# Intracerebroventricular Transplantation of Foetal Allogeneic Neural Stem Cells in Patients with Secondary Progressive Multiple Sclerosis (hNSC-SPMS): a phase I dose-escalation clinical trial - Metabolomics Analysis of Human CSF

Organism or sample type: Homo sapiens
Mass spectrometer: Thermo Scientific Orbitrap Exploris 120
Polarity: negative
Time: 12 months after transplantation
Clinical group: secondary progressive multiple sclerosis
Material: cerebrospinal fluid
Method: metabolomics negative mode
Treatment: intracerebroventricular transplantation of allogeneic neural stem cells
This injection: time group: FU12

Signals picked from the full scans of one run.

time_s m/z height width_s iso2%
128 335.117 2.2e5 1 -
128 357.014 1.5e6 2 13
128 255.233 1.4e6 27 -
128 530.050 1.2e6 1 -
128 283.264 8.4e5 8 -
128 377.021 7.5e5 2 -
128 451.040 4.4e5 1 -
128 501.051 3.3e5 2 -
128 465.075 3.2e5 1 -
128 674.097 2.7e5 4 -
128 156.912 2.3e5 7 -
128 313.202 2.2e5 1 -
128 201.906 2.1e5 2 -
128 797.127 1.8e5 1 -
128 68.996 1.8e5 1 -
129 465.306 4.5e5 2 -
129 198.059 4.4e5 4 -
129 203.108 3.9e5 1 -
129 411.001 3.6e5 2 -
129 598.099 3.5e5 4 -
129 391.289 2.7e5 7 -
129 445.281 1.9e5 1 -
129 519.158 1.7e5 1 -
129 371.244 1.2e6 1 -
129 357.247 2.2e5 5 -
129 528.071 2.0e5 2 -
129 161.914 1.8e5 2 -
129 746.119 1.5e5 6 -
129 445.084 1.2e5 1 -
129 169.123 1.3e6 2 -
129 376.024 9.7e5 2 -
129 844.607 1.5e5 6 -
129 539.327 1.2e5 3 -
129 804.612 1.2e5 2 -
129 596.102 1.1e6 5 -
129 461.116 9.6e5 26 -
129 277.033 9.3e5 1 -
129 597.098 8.0e5 4 -
129 409.190 6.9e5 1 -
129 168.020 5.9e5 1 -
129 169.017 4.1e5 1 -
129 467.232 3.8e5 2 -
129 799.124 2.4e5 1 -
129 497.168 1.6e5 4 -
129 723.125 1.4e5 2 -
129 457.210 1.3e5 2 -
130 445.200 8.4e5 1 -
130 207.139 5.9e5 1 -
130 745.118 3.1e5 5 -
130 342.178 2.3e5 2 -
130 136.967 1.9e5 2 -
130 455.267 1.4e5 2 -
130 399.187 4.8e5 1 -
130 169.834 4.5e5 4 -
130 125.900 3.2e5 4 -
130 225.111 3.1e5 2 -
130 463.328 1.0e6 1 -
130 253.075 1.0e6 1 -
130 239.126 6.9e5 1 -
130 366.163 4.1e5 3 -
130 747.116 1.7e5 4 -
131 445.239 1.4e6 7 -
131 421.148 9.1e5 9 -
131 383.175 7.3e5 6 -
131 429.180 6.9e5 2 -
131 565.396 5.6e5 1 -
131 443.141 5.5e5 7 -
131 456.203 5.1e5 1 -
131 379.050 3.8e5 2 -
131 614.358 2.3e5 2 -
131 597.368 2.0e5 2 -
131 227.022 1.1e5 3 -
131 149.010 1.4e6 1 -
131 452.072 9.3e5 1 -
131 446.170 8.6e5 7 -
131 375.060 6.4e5 2 -
131 103.957 1.0e5 3 -
131 335.003 1.3e6 1 -
131 375.079 1.0e6 1 -
131 282.995 6.1e5 1 -
131 357.068 5.2e5 1 -
131 587.221 5.1e5 1 -
131 255.197 3.3e5 1 -
131 505.052 2.2e5 2 -
131 485.020 2.1e5 1 -
131 611.384 2.0e5 6 -
131 147.947 1.9e5 4 -
131 391.125 1.7e5 3 -
131 227.202 1.4e5 4 -
131 227.794 1.3e5 2 -
131 277.051 8.5e4 3 -
131 136.892 1.0e6 5 -
131 495.049 4.4e5 1 -
131 135.895 3.9e5 6 -
131 409.136 3.8e5 1 -
131 353.200 3.3e5 6 -
131 253.144 3.2e5 1 -
131 317.055 2.7e5 2 -
131 367.047 2.1e5 3 -
131 167.144 1.3e5 2 -
131 137.892 1.2e5 3 -
131 395.239 1.2e5 2 -
131 115.076 1.2e5 4 -
131 147.019 7.9e4 2 -
131 537.383 7.9e4 2 -
132 509.065 1.0e6 1 -
132 431.338 3.8e5 3 -
132 377.299 3.5e5 5 -
132 334.137 3.3e5 2 -
132 420.154 3.2e5 5 -
132 387.125 2.7e5 2 -
132 277.181 2.7e5 1 -
132 617.482 1.8e5 4 -
132 381.195 1.8e5 4 -
132 418.325 1.6e5 4 -
132 160.038 1.1e5 2 -
132 161.046 1.3e6 1 -
132 421.309 3.4e5 3 -
132 405.304 3.2e5 7 -
132 329.288 3.0e5 4 -
132 427.182 2.1e5 3 -
132 247.843 1.7e5 4 -
132 179.056 1.6e5 1 -
132 447.171 1.6e5 4 -
132 149.945 1.3e5 2 -
132 761.150 1.3e5 2 -
132 112.923 7.5e4 2 -
132 194.082 4.8e5 1 -
132 315.022 3.7e5 2 -
132 390.094 3.2e5 2 -
132 253.181 2.6e5 2 -
132 391.091 2.5e5 4 -
132 182.955 1.1e5 4 -
132 404.328 9.1e4 2 -
132 403.306 8.7e4 3 -
132 534.409 1.3e6 5 -
132 327.218 1.0e6 1 -
132 313.238 9.6e5 1 -
132 377.290 6.0e5 4 -
132 418.344 2.7e5 4 -
132 256.236 2.5e5 7 -
132 655.159 2.4e5 4 -
132 823.115 2.2e5 3 -
132 432.341 1.6e5 2 -
132 539.326 1.2e5 1 -
132 803.197 1.2e5 3 -
132 507.122 1.1e5 3 -
132 444.143 1.0e5 2 -
132 832.607 8.4e4 2 -
133 313.096 1.4e6 1 -
133 519.391 1.0e6 8 -
133 392.309 7.6e5 4 -
133 306.197 7.3e5 4 -
133 311.063 6.2e5 1 -
133 449.294 5.7e5 4 -
133 392.317 2.7e5 7 -
133 361.278 2.2e5 6 -
133 535.403 1.7e5 3 -
133 671.172 1.4e5 4 -
133 221.155 1.3e5 1 -
133 159.939 1.2e5 3 -
133 594.375 1.2e5 4 -
133 155.866 1.2e5 3 -
133 657.157 8.4e4 2 -
133 954.177 8.4e4 2 -
133 342.173 8.3e4 2 -
133 241.181 6.6e5 1 -
133 302.022 3.4e5 2 -
133 377.004 3.0e5 1 -
133 279.196 2.6e5 1 -
133 284.268 2.4e5 7 -
133 404.292 1.8e5 5 -
133 381.030 1.2e5 2 -
133 271.228 1.1e5 2 -
133 135.971 9.2e4 2 -
133 391.019 1.1e6 1 15
133 283.155 1.0e6 1 -
133 517.046 9.2e5 1 48
133 352.207 5.5e5 7 -
133 463.059 5.1e5 1 -
133 544.065 2.8e5 1 -
133 385.260 2.5e5 1 -
133 318.980 2.4e5 1 -
133 284.974 2.2e5 2 -
133 619.481 1.7e5 1 -
133 132.900 1.6e5 4 -
133 731.066 1.1e5 1 -
133 481.302 1.1e5 2 -
133 457.211 9.4e4 2 -
133 653.358 7.9e4 2 -
134 306.201 1.3e6 9 -
134 893.156 1.1e6 4 61
134 311.223 9.8e5 2 -
134 225.150 6.6e5 2 -
134 669.175 3.5e5 5 -
134 821.117 3.1e5 6 -
134 408.269 2.5e5 4 -
134 331.050 2.0e5 1 -
134 393.105 1.5e5 4 -
134 378.294 1.5e5 4 -
134 363.185 1.4e5 3 -
134 225.008 1.4e6 2 -
134 375.042 1.4e6 1 -
134 405.286 1.1e6 2 -
134 240.023 9.4e5 1 -
134 403.289 7.1e5 6 -
134 269.212 3.4e5 4 -
134 253.217 3.2e5 6 -
134 381.241 2.9e5 2 -
134 426.187 2.8e5 6 -
134 501.416 2.7e5 3 -
134 391.270 2.7e5 1 -
134 403.325 2.1e5 4 -
134 226.007 2.0e5 2 -
134 343.267 1.8e5 5 -
134 445.085 1.8e5 5 -
134 744.140 1.7e5 4 -
134 535.412 1.7e5 6 -
134 509.261 1.7e5 7 -
134 269.249 1.5e5 3 -
134 469.103 1.3e5 3 -
134 158.911 1.3e5 1 -
134 312.172 1.2e5 4 -
134 940.163 1.1e5 2 -
134 348.203 1.1e5 2 -
134 341.197 1.0e5 4 -
134 611.329 9.6e4 2 -
134 115.004 8.3e4 2 -
134 389.077 1.2e6 1 -
134 226.987 1.1e6 1 -
134 417.341 1.1e6 5 -
134 563.381 1.0e6 1 -
134 339.179 7.8e5 1 -
134 307.194 6.9e5 7 -
134 435.082 6.8e5 1 -
134 426.052 6.3e5 1 -
134 83.050 5.7e5 1 -
134 803.106 5.4e5 4 50
134 473.385 5.1e5 5 -
134 896.155 3.6e5 6 -
134 259.119 3.0e5 1 -
134 368.266 3.0e5 2 -
134 449.098 2.8e5 1 -
134 433.012 2.6e5 1 -
134 670.176 2.5e5 5 -
134 428.049 2.4e5 1 -
134 281.249 2.2e5 6 -
134 701.594 2.2e5 4 -
134 372.294 1.8e5 2 -
134 526.203 1.8e5 1 -
134 155.874 1.6e5 6 -
134 171.832 1.6e5 4 -
134 153.869 1.6e5 3 -
134 429.047 1.3e5 1 -
134 953.123 1.2e5 3 -
134 326.188 1.2e5 4 -
134 466.310 1.2e5 2 -
134 859.091 1.1e5 2 -
134 579.358 8.8e4 2 -
134 243.197 7.5e5 1 -
134 183.139 6.6e5 1 -
134 449.061 4.2e5 2 -
134 94.925 1.6e5 4 -
134 166.994 1.5e5 1 -
134 857.093 1.4e5 3 -
134 645.130 1.2e5 3 -
134 445.248 8.3e4 2 -
135 451.023 4.3e5 2 -
135 389.040 2.5e5 1 -
135 426.187 2.3e5 11 -
135 301.041 1.1e6 1 -
135 317.055 1.1e6 1 -
135 136.863 5.7e5 6 -
135 342.178 3.3e5 2 -
135 602.089 2.8e5 4 -
135 225.062 9.7e5 1 -
135 379.216 8.3e5 2 -
135 446.242 5.6e5 3 -
135 216.854 5.4e5 11 -
135 360.083 5.4e5 1 -
135 930.133 5.0e5 4 -
135 441.263 4.8e5 2 -
135 103.040 4.7e5 3 -
135 661.239 4.4e5 1 -
135 75.990 4.0e5 1 -
135 226.025 3.3e5 1 -
135 646.131 2.8e5 3 -
135 485.020 1.1e6 2 -
135 172.142 8.0e5 1 -
135 931.130 5.2e5 2 -
135 161.914 4.3e5 4 -
135 536.381 3.8e5 3 -
135 463.113 2.5e5 3 -
136 433.066 1.4e6 1 -
136 528.070 1.0e6 2 -
136 343.171 1.0e6 5 -
136 929.132 4.3e5 2 -
136 575.070 4.0e5 2 -
136 125.899 2.9e5 20 -
136 527.254 2.7e5 2 -
136 160.936 2.6e5 2 -
136 511.080 1.5e5 3 -
136 325.184 1.2e6 32 -
136 366.268 9.0e5 2 -
136 444.245 7.6e5 7 -
136 302.985 7.1e5 2 -
136 275.036 3.6e5 8 -
136 403.270 3.5e5 1 -
136 392.317 2.5e5 2 -
136 701.594 2.3e5 2 -
136 367.223 1.7e5 7 -
136 932.131 2.7e5 4 -
137 471.080 1.3e6 1 -
137 507.012 1.0e6 1 77
137 226.987 7.1e5 1 -
137 743.139 6.7e5 1 -
137 581.104 6.6e5 1 -
137 744.140 6.0e5 1 -
137 503.069 5.3e5 1 -
137 201.906 2.2e5 3 -
137 68.996 1.8e5 5 -
137 92.928 2.1e5 2 -
137 146.966 1.7e5 3 -
137 445.248 1.6e5 3 -
137 271.228 8.6e5 2 -
137 419.051 6.6e5 1 -
137 505.052 4.9e5 2 -
137 311.063 1.9e5 3 -
137 127.897 1.9e5 4 -
137 418.344 1.8e5 2 -
137 301.006 8.1e5 1 -
137 595.102 6.7e5 1 29
137 282.995 6.4e5 2 -
137 523.062 6.1e5 1 -
137 525.201 5.5e5 10 -
137 227.022 3.8e5 1 -
137 745.118 3.0e5 2 42
137 224.803 1.1e5 6 -
137 255.088 9.3e4 3 -
138 387.097 1.3e6 1 -
138 445.085 1.2e6 1 26
138 463.095 1.1e6 2 -
138 357.014 9.1e5 1 -
138 317.072 8.7e5 1 -
138 526.091 7.2e5 1 -
138 356.084 6.8e5 1 -
138 539.092 6.2e5 3 -
138 376.074 5.9e5 2 -
138 593.122 5.4e5 3 -
138 619.283 4.8e5 1 -
138 225.008 4.8e5 1 -
138 376.096 4.4e5 1 -
138 242.038 4.3e5 1 -
138 149.010 3.3e5 4 -
138 89.042 2.8e5 1 -
138 677.550 1.3e5 4 -
138 463.059 8.8e5 3 -
138 123.902 7.9e5 29 -
138 730.142 6.7e5 3 -
138 512.039 3.0e5 2 -
138 312.172 3.0e5 10 -
138 399.275 2.5e5 1 -
138 525.059 2.0e5 2 -
138 462.116 1.8e5 4 -
138 119.947 1.8e5 6 -
138 168.989 1.6e5 2 -
138 358.013 1.5e5 2 -
138 716.126 1.3e5 3 -
138 817.159 1.1e5 1 -
138 662.056 6.2e5 1 -
138 487.017 5.5e5 2 -
138 66.010 1.1e5 5 -
138 685.170 9.6e4 2 -
138 628.147 9.2e5 3 -
138 595.119 8.2e5 3 -
138 594.123 3.0e5 4 -
138 391.020 2.3e5 3 -
138 613.076 1.7e5 2 -
138 715.125 1.7e5 2 -
138 713.014 1.2e5 1 -
139 729.142 9.0e5 3 -
139 665.120 7.8e5 2 -
139 465.056 1.8e5 2 -
139 171.103 1.7e5 2 -
139 426.322 1.4e5 2 -
139 94.925 1.2e5 5 -
139 115.040 1.1e5 6 -
139 655.068 9.5e4 3 -
139 501.435 7.5e4 1 -
139 371.066 1.4e6 1 -
139 269.212 4.7e5 3 -
139 705.097 4.2e5 3 69
139 377.039 3.7e5 1 -
139 732.140 1.9e5 4 -
139 283.050 1.8e5 2 -
139 180.034 1.8e5 5 -
139 285.065 1.5e5 2 -
139 134.047 8.7e4 2 -
139 463.095 6.2e5 2 -
139 669.121 5.4e5 3 46
